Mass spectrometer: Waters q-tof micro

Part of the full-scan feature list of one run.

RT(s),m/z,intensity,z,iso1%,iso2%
387,688.601,2.3e4,1,45,19
387,650.645,7.6e4,1,49,12
387,817.716,3.1e4,1,60,16
387,708.698,1.9e4,1,49,13
387,672.627,4.7e4,1,47,13
390,624.630,1.9e4,1,45,9
390,829.717,1.5e4,-,-,-
390,646.611,1.4e4,1,56,-
390,830.705,2.3e4,1,47,16
391,804.686,2.5e4,1,53,17
391,602.553,1.2e4,1,47,11
393,658.610,1.2e4,1,38,-
395,872.711,5.4e4,1,58,16
395,898.728,5.1e4,1,55,20
396,565.557,1.5e4,1,49,10
396,605.549,2.7e4,1,41,19
397,922.728,1.2e4,1,68,-
398,846.696,5.2e4,1,54,17
401,976.774,1.6e4,1,67,25
401,1002.789,2.4e4,1,65,25
402,843.732,1.6e4,1,66,20
405,1028.805,2.1e4,1,71,27
405,830.664,1.5e4,1,65,19
405,632.634,9.5e4,1,45,12
406,672.627,6.7e4,1,47,12
406,650.645,5.4e4,1,49,12
406,708.698,3.1e4,1,53,14
406,688.601,2.7e4,1,48,-
411,698.629,1.7e6,1,43,11
411,703.584,2.1e5,1,41,11
411,719.558,1.5e5,1,44,18
411,467.409,1.2e5,1,32,6
411,726.659,1.1e5,1,48,12
411,698.898,1.4e4,-,-,-
411,739.656,4.8e4,1,53,15
411,725.640,1.8e4,-,-,-
414,652.659,4.4e4,1,48,14
414,674.643,2.0e4,1,44,14
414,882.734,2.3e4,1,66,22
414,903.663,1.4e4,1,64,28
417,926.758,3.2e4,1,60,21
419,978.790,1.4e4,1,71,25
420,874.727,6.1e4,1,57,18
420,900.742,5.2e4,1,59,19
421,1004.806,2.7e4,1,73,26
421,1030.821,3.0e4,1,71,25
423,764.678,1.4e4,1,60,-
423,738.662,2.3e4,1,53,18
423,743.617,1.2e4,1,51,-
424,759.592,1.5e4,1,62,26
426,850.709,2.4e4,1,59,16
426,871.639,2.4e4,1,63,27
426,855.663,1.9e4,1,63,24
432,880.718,1.2e5,1,65,24
432,885.674,8.7e4,1,69,22
432,921.745,5.5e4,1,72,29
432,908.746,4.8e4,1,62,20
432,901.648,4.1e4,1,59,27
432,907.730,2.1e4,-,-,-
433,863.692,6.3e4,1,65,24
433,197.081,5.4e4,1,11,2
434,367.337,4.9e4,1,30,7
436,928.774,5.7e4,1,63,21
437,954.789,5.6e4,1,66,21
437,854.680,3.5e4,1,66,21
437,832.697,2.4e5,1,62,21
437,980.805,2.5e4,1,66,23
437,1006.820,2.4e4,1,67,23
437,870.654,2.2e4,1,60,29
437,894.620,1.5e4,1,61,66
438,1033.840,1.3e4,1,38,11
438,1032.837,1.8e4,-,-,-
440,902.758,3.4e4,1,60,19
442,792.709,2.1e4,-,-,-
443,766.693,3.4e4,1,57,21
443,787.622,1.7e4,1,51,22
443,771.647,1.5e4,1,55,13
443,793.710,1.3e4,-,-,-
444,740.678,1.5e4,1,50,-
444,818.723,1.4e4,1,63,-
446,575.504,2.2e4,1,39,15
447,920.770,1.4e4,1,70,-
448,894.755,1.3e4,1,69,-
453,1008.834,1.2e4,1,69,-
454,982.818,3.4e4,1,65,25
454,956.803,4.2e4,1,58,18
454,846.713,1.6e4,1,60,21
455,896.770,1.5e4,1,64,-
456,1155.079,6.4e4,1,85,39
456,1138.052,3.2e4,1,78,36
457,369.352,1.2e6,1,28,4
457,1160.034,6.6e4,1,89,41
457,586.556,6.6e4,1,43,9
457,161.133,4.4e4,1,14,-
457,243.211,2.4e4,1,21,-
457,937.874,1.7e4,1,73,24
457,203.180,1.6e4,1,17,-
457,233.227,1.5e4,1,23,-
457,257.227,1.5e4,1,19,-
457,189.164,1.5e4,1,15,-
457,259.242,1.4e4,1,20,-
457,287.274,1.3e4,1,28,-
457,219.211,1.2e4,1,14,-
457,147.117,2.6e4,1,12,-
457,135.117,2.3e4,1,13,-
457,591.511,2.2e4,1,44,9
457,175.149,2.0e4,1,15,-
457,149.133,1.9e4,1,14,-
461,820.740,1.0e5,1,56,22
461,825.696,2.4e4,1,56,19
461,794.724,8.6e4,1,57,19
461,799.680,2.3e4,1,53,19
462,768.709,3.4e4,1,47,15
463,846.756,7.7e4,1,59,24
463,851.711,2.4e4,1,62,19
463,873.775,2.8e4,1,50,-
464,948.804,2.6e4,1,73,-
464,877.728,1.6e4,-,-,-
465,872.772,4.2e4,-,-,-
466,922.787,3.8e4,1,70,-
466,927.744,1.6e4,1,65,-
467,896.772,1.6e4,1,58,-
468,369.353,3.2e4,1,32,-
469,834.756,1.5e4,1,62,27
470,808.741,1.2e4,-,-,-
470,950.819,1.8e4,-,-,-
471,951.821,1.5e4,1,66,-
471,1010.853,4.1e4,1,68,25
471,984.838,6.4e4,1,62,23
472,924.803,5.4e4,1,67,-
472,929.759,2.1e4,1,71,25
472,945.734,1.9e4,1,67,31
473,926.811,1.8e4,-,-,-
473,939.815,1.4e4,1,74,-
473,898.788,6.6e4,1,62,-
473,919.718,2.2e4,1,72,-
474,903.744,2.5e4,1,69,-
476,895.716,2.7e4,1,61,-
476,915.813,2.3e4,1,66,-
477,879.742,4.7e4,1,60,21
477,874.786,2.1e5,1,65,32
477,889.798,3.8e4,1,59,-
477,869.701,3.2e4,1,62,28
477,853.726,7.6e4,1,59,18
478,848.771,3.7e5,1,60,22
478,369.352,2.6e4,1,32,-
478,900.802,8.6e4,1,70,38
478,827.710,4.8e4,1,56,17
479,822.755,2.6e5,1,56,18
479,863.782,2.2e4,1,60,20
479,843.685,2.0e4,1,57,24
479,796.739,6.2e4,1,62,16
479,801.694,1.3e4,1,55,13
481,905.758,2.1e4,-,-,-
482,921.731,1.6e4,1,60,-
482,906.763,1.4e4,-,-,-
483,952.832,2.5e4,-,-,-
484,953.835,1.9e4,1,54,-
484,926.817,5.1e4,1,66,-
484,931.774,2.1e4,1,71,27
485,888.801,1.9e4,-,-,-
485,947.746,1.6e4,-,-,-
485,862.786,3.6e4,1,64,-
486,867.742,1.2e4,1,62,-
486,836.770,2.8e4,1,55,19
487,1012.867,1.5e4,1,66,27
491,923.747,2.8e4,1,66,29
491,907.774,4.0e4,1,65,24
491,943.845,2.5e4,1,68,-
492,902.818,2.5e5,1,68,36
492,898.736,2.8e4,-,-,-
492,930.844,2.3e4,-,-,-
492,917.830,5.6e4,1,63,22
493,876.803,7.0e5,1,60,22
493,881.758,7.9e4,1,65,20
493,897.732,4.9e4,-,-,-
493,929.836,3.1e4,-,-,-
493,899.737,1.3e4,1,33,6
494,850.787,6.5e5,1,57,19
494,871.717,3.7e4,1,60,25
494,891.814,4.6e4,1,63,20
495,855.743,7.7e4,1,58,19
495,824.772,2.7e5,1,57,17
495,829.727,4.9e4,1,58,20
495,865.800,2.3e4,1,57,18
495,845.700,1.8e4,1,53,26
497,369.353,8.6e4,1,29,4
497,928.834,4.0e4,-,-,-
497,955.853,1.4e4,-,-,-
498,954.850,2.2e4,-,-,-
498,916.832,1.3e4,-,-,-
500,890.818,2.5e4,-,-,-
501,864.802,2.2e4,-,-,-
505,951.777,1.4e4,1,67,31
505,935.803,1.6e4,1,68,-
506,930.848,4.2e4,1,77,-
506,945.859,2.2e4,1,74,30
507,909.788,4.1e4,1,66,23
507,925.762,3.2e4,1,63,28
507,904.832,1.7e5,1,66,28
507,932.856,2.1e4,1,43,19
508,878.817,2.7e5,1,60,22
508,883.772,5.7e4,1,64,18
508,899.747,4.3e4,1,57,25
508,919.844,3.5e4,1,63,19
509,852.801,1.7e5,1,59,18
509,893.827,2.2e4,1,56,20
510,857.757,3.6e4,1,57,19
510,873.731,2.8e4,1,55,25
512,862.822,1.7e4,1,63,-
512,867.780,1.3e4,1,56,18
514,563.540,1.6e4,1,42,-
514,841.762,2.7e4,1,57,20
514,836.806,2.9e4,1,63,25
515,537.524,1.9e4,1,40,9
515,815.746,2.0e4,1,52,16
515,810.790,1.4e4,1,59,20
519,958.879,1.3e4,1,73,42
519,953.794,1.2e4,1,64,33
519,937.818,1.2e4,1,69,27
520,932.864,2.7e4,1,62,25
521,927.778,1.6e4,1,68,32
521,911.805,1.7e4,1,60,23
521,906.849,3.9e4,1,66,25
523,880.834,4.4e4,1,61,19
523,901.764,1.8e4,1,59,28
523,885.790,1.7e4,1,68,19
527,869.793,1.2e4,1,61,18
527,864.838,1.2e4,-,-,-
529,843.776,1.4e4,1,55,16
531,960.894,1.8e4,1,71,26
542,988.927,1.6e4,1,78,-
544,962.911,1.3e4,1,70,27
551,950.912,6.4e4,1,66,25
551,971.841,1.7e4,1,70,29
551,955.867,1.9e4,1,64,25
553,1016.958,1.3e4,1,69,31
554,369.352,1.4e4,1,31,-
554,884.822,1.4e4,1,72,23
554,910.838,1.2e4,1,76,-
555,990.942,1.4e4,1,76,-
562,1044.989,1.4e4,1,74,29
565,912.854,1.6e4,1,66,24
565,369.352,1.3e4,1,27,-
571,1099.039,1.4e4,1,75,35
572,1073.022,2.0e4,1,73,33
580,1101.053,1.4e4,1,81,31
